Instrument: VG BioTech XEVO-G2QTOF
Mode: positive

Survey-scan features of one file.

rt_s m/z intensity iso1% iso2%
598 297.235 1.3e2 - -
598 251.138 1.2e2 - -
598 131.532 2.5e2 - -
598 186.977 2.4e2 - -
598 148.062 1.7e2 - -
598 256.917 1.2e2 - -
598 253.209 1.2e2 - -
598 188.955 1.2e2 - -
599 99.511 1.2e2 - -
600 160.095 1.7e2 - -
600 132.531 1.5e2 - -
600 109.521 1.5e2 - -
601 255.231 2.2e2 - -
601 158.962 1.6e2 - -
601 163.037 2.5e2 - -
601 188.961 1.1e2 - -
601 94.044 2.2e2 - -
601 160.098 1.8e2 - -
602 317.120 3.5e2 - -
602 281.253 1.3e2 - -
602 251.142 1.8e2 - -
602 140.995 3.6e2 - -
602 141.987 2.2e2 - -
602 280.159 1.6e2 - -
602 90.500 1.5e2 - -
602 297.243 1.5e2 - -
602 153.125 1.2e2 - -
603 112.518 3.8e2 - -
603 130.048 2.4e2 - -
603 131.534 1.9e2 - -
603 147.930 1.7e2 - -
603 284.911 1.6e2 - -
603 165.985 1.3e2 - -
603 195.991 1.5e2 - -
603 281.248 1.4e2 - -
603 142.990 1.3e2 - -
603 178.990 1.2e2 - -
603 110.021 1.5e2 - -
603 158.960 1.4e2 - -
604 223.984 2.9e2 - -
604 279.226 1.4e2 - -
604 143.960 1.2e2 - -
604 182.961 1.6e2 - -
604 151.037 1.4e2 - -
604 148.062 1.1e2 - -
604 147.932 1.6e2 - -
604 188.964 1.3e2 - -
604 255.236 1.8e2 - -
605 121.064 1.1e2 - -
605 317.106 2.2e2 - -
605 165.981 1.1e2 - -
605 158.963 2.2e2 - -
605 160.094 1.8e2 - -
605 256.917 1.3e2 - -
606 223.989 3.6e2 - -
606 156.989 2.2e2 - -
606 188.957 1.6e2 - -
606 149.928 1.6e2 - -
606 140.996 2.9e2 - -
606 205.084 2.9e2 - -
606 151.034 1.4e2 - -
606 141.982 3.0e2 - -
606 284.912 2.1e2 - -
606 171.137 1.3e2 - -
606 110.019 2.6e2 - -
606 176.091 1.2e2 - -
607 163.038 3.1e2 - -
607 182.968 1.2e2 - -
607 130.050 1.8e2 - -
607 321.223 1.6e2 - -
607 279.230 2.0e2 - -
607 138.053 1.2e2 - -
608 151.037 1.2e2 - -
608 140.992 2.1e2 - -
608 147.930 1.7e2 - -
608 94.045 2.4e2 - -
608 381.080 1.4e2 - -
608 148.055 1.2e2 - -
608 281.254 1.1e2 - -
609 149.017 2.7e2 - -
609 188.954 2.1e2 - -
609 174.953 1.4e2 - -
609 101.072 1.2e2 - -
610 190.956 1.4e2 - -
611 255.232 2.5e2 - -
611 115.964 1.2e2 - -
611 256.916 1.2e2 - -
611 176.090 1.3e2 - -
611 151.033 2.0e2 - -
612 149.021 1.9e2 - -
612 284.904 1.4e2 - -
612 91.502 2.7e2 - -
612 112.521 2.4e2 - -
612 156.991 2.0e2 - -
612 153.126 1.2e2 - -
612 251.137 2.3e2 - -
612 101.072 1.8e2 - -
612 109.521 1.4e2 - -
612 284.914 2.6e2 - -
612 160.097 1.4e2 - -
612 151.039 1.1e2 - -
613 140.995 2.9e2 - -
613 130.050 2.4e2 - -
613 148.061 2.3e2 - -
613 297.239 2.3e2 - -
613 176.090 1.8e2 - -
613 381.076 1.7e2 - -
613 160.981 1.2e2 - -
613 158.959 1.5e2 - -
614 224.157 3.0e2 - -
614 190.960 2.0e2 - -
614 151.033 2.3e2 - -
614 141.985 2.5e2 - -
614 132.531 1.2e2 - -
614 102.034 1.2e2 - -
614 131.533 2.6e2 - -
614 267.267 1.3e2 - -
615 255.235 1.3e2 - -
615 147.075 1.2e2 - -
615 223.981 1.7e2 - -
615 182.962 2.0e2 - -
616 251.132 1.8e2 - -
616 148.058 2.0e2 - -
616 156.993 1.3e2 - -
616 151.031 1.5e2 - -
616 149.928 1.3e2 - -
616 284.266 1.6e2 - -
616 156.984 1.2e2 - -
617 141.982 3.0e2 - -
617 130.047 2.8e2 - -
617 143.958 1.4e2 - -
617 140.992 2.8e2 - -
617 190.955 1.1e2 - -
617 128.106 1.1e2 - -
617 321.221 1.5e2 - -
617 188.958 1.8e2 - -
617 101.071 1.4e2 - -
618 178.987 1.7e2 - -
618 171.147 1.6e2 - -
618 176.093 1.7e2 - -
618 128.104 1.5e2 - -
618 114.014 1.2e2 - -
618 251.141 2.2e2 - -
619 163.034 2.9e2 - -
619 90.500 1.9e2 - -
619 149.025 1.7e2 - -
619 283.269 3.3e2 - -
619 284.910 2.7e2 - -
619 281.247 1.6e2 - -
621 110.020 3.5e2 - -
621 91.504 2.7e2 - -
621 94.044 2.4e2 - -
621 140.996 1.7e2 - -
621 195.994 1.7e2 - -
621 99.511 1.4e2 - -
621 182.961 2.4e2 - -
621 151.035 1.7e2 - -
621 130.054 1.5e2 - -
621 256.913 1.1e2 - -
622 158.961 1.9e2 - -
622 267.275 1.1e2 - -
622 286.907 1.3e2 - -
622 160.099 1.2e2 - -
622 156.990 2.8e2 - -
622 178.990 1.2e2 - -
622 190.959 2.1e2 - -
623 142.122 3.2e2 - -
623 176.088 1.3e2 - -
623 284.268 1.8e2 - -
623 188.958 1.7e2 - -
623 195.992 1.4e2 - -
623 176.955 1.1e2 - -
624 255.228 2.2e2 - -
624 250.960 1.3e2 - -
624 148.059 3.0e2 - -
624 223.995 2.6e2 - -
624 151.038 1.2e2 - -
625 267.268 1.9e2 - -
625 502.382 1.2e2 - -
625 163.037 3.6e2 - -
625 190.955 2.1e2 - -
625 101.069 1.6e2 - -
625 546.393 1.4e2 - -
625 153.129 1.4e2 - -
625 381.081 1.3e2 - -
625 171.146 1.4e2 - -
625 116.070 1.2e2 - -
626 284.909 1.6e2 - -
626 279.236 1.5e2 - -
626 256.913 1.3e2 - -
626 284.269 1.3e2 - -
626 132.530 1.7e2 - -
626 173.132 3.2e2 - -
626 141.983 2.6e2 - -
626 255.213 2.4e2 - -
626 313.277 1.3e2 - -
626 165.981 1.2e2 - -
627 147.930 1.8e2 - -
627 174.135 1.5e2 - -
627 301.218 3.6e2 - -
